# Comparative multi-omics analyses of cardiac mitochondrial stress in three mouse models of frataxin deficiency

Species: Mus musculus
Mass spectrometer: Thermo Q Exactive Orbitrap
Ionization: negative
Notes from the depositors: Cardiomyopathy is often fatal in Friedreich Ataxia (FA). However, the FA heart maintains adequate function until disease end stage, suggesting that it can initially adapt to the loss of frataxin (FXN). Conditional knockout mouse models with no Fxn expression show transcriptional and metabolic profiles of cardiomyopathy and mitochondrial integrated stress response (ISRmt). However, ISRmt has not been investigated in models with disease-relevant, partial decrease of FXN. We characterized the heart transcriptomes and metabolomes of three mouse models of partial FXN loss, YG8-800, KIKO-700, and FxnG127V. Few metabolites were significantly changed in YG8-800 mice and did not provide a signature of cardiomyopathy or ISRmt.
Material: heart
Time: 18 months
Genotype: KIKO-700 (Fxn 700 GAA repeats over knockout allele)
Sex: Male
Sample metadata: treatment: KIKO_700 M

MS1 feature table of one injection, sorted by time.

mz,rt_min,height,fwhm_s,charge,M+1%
283.029,14.28,2.0e4,52,-,-
227.202,14.28,1.9e4,286,-,-
106.041,14.28,1.5e4,86,-,-
358.942,14.28,1.3e4,12,-,-
168.041,14.28,1.2e4,7,-,-
260.976,14.31,7.0e4,64,-,-
395.088,14.31,3.3e4,16,-,-
409.027,14.31,2.4e4,8,-,-
276.941,14.31,1.8e4,29,-,-
292.958,14.31,1.3e4,29,-,-
152.072,14.31,1.3e4,52,-,-
308.057,14.31,1.2e4,21,-,-
118.969,14.31,1.2e4,31,-,-
311.049,14.35,3.6e4,12,-,-
229.046,14.35,2.9e4,13,-,-
247.057,14.37,1.0e5,13,-,-
351.057,14.37,1.6e4,5,-,-
185.057,14.37,1.4e4,40,-,-
291.072,14.37,1.4e4,11,-,-
208.947,14.37,1.3e4,5,-,-
205.035,14.40,1.2e5,15,-,-
210.972,14.40,3.2e4,15,-,-
272.883,14.40,3.2e4,29,-,-
181.009,14.40,2.1e4,64,-,-
128.018,14.40,1.5e4,72,-,-
132.995,14.40,1.3e4,7,-,-
129.970,14.40,1.3e4,37,-,-
193.062,14.40,1.2e4,12,-,-
150.001,14.42,2.9e4,8,-,-
186.965,14.42,2.4e4,12,-,-
388.008,14.42,2.1e4,13,-,-
288.950,14.42,1.7e4,12,-,-
110.044,14.42,1.6e4,20,-,-
208.937,14.44,2.1e4,8,-,-
546.075,14.44,1.9e4,5,-,-
232.979,14.46,7.4e4,11,-,-
166.975,14.46,5.0e4,16,-,-
336.878,14.46,3.1e4,28,-,-
252.915,14.46,2.7e4,19,-,-
128.030,14.46,2.4e4,59,-,-
304.982,14.46,2.0e4,11,-,-
216.088,14.46,1.4e4,27,-,-
98.036,14.46,1.4e4,111,-,-
371.538,14.49,1.1e5,17,2,25
135.031,14.49,7.3e4,20,-,-
168.981,14.49,3.8e4,27,-,-
270.925,14.49,3.7e4,21,-,-
254.904,14.49,2.6e4,17,-,-
252.942,14.49,1.8e4,13,-,-
744.083,14.51,3.7e4,20,-,-
195.927,14.53,9.4e4,13,-,-
218.905,14.53,4.6e4,16,-,-
336.868,14.53,4.6e4,19,-,-
238.891,14.53,4.4e4,16,-,-
314.877,14.53,4.0e4,13,-,-
463.993,14.53,2.4e4,12,-,-
197.045,14.53,1.7e4,228,-,-
178.950,14.53,1.6e4,15,-,-
485.976,14.53,1.5e4,8,-,-
110.001,14.53,1.4e4,7,-,-
204.989,14.53,1.4e4,20,-,-
264.942,14.55,9.3e4,13,-,-
336.858,14.55,7.1e4,13,-,-
182.509,14.55,6.8e4,15,-,-
320.977,14.55,5.6e4,16,-,-
176.917,14.55,4.6e4,13,-,-
259.839,14.55,4.1e4,12,-,-
97.959,14.55,3.1e4,16,-,-
150.001,14.55,3.1e4,5,-,-
254.894,14.55,2.2e4,11,-,-
435.978,14.55,1.4e4,7,-,-
218.914,14.55,1.4e4,12,-,-
170.082,14.55,1.4e4,23,-,-
455.964,14.58,6.7e4,15,-,-
98.964,14.58,4.0e4,16,-,-
553.931,14.58,3.1e4,12,-,-
288.987,14.58,3.0e4,19,-,-
254.949,14.58,2.5e4,19,-,-
232.883,14.58,2.1e4,15,-,-
314.886,14.58,2.1e4,17,-,-
272.914,14.58,2.0e4,17,-,-
96.963,14.58,1.8e4,9,-,-
223.010,14.58,1.7e4,20,-,-
673.039,14.58,1.6e4,9,-,-
206.046,14.58,1.4e4,19,-,-
175.937,14.58,1.4e4,8,-,-
292.896,14.58,1.3e4,12,-,-
196.885,14.60,1.1e5,17,-,-
96.963,14.60,1.8e4,8,-,-
260.873,14.60,1.6e4,15,-,-
194.999,14.60,1.4e4,8,-,-
127.076,14.60,1.4e4,42,-,-
268.974,14.60,1.4e4,16,-,-
429.050,14.60,1.2e4,32,-,-
167.504,14.62,1.2e5,15,-,-
357.998,14.62,9.3e4,20,-,-
178.963,14.62,6.7e4,21,-,-
604.069,14.62,4.1e4,15,-,-
218.944,14.62,2.6e4,17,-,-
304.924,14.62,2.0e4,19,-,-
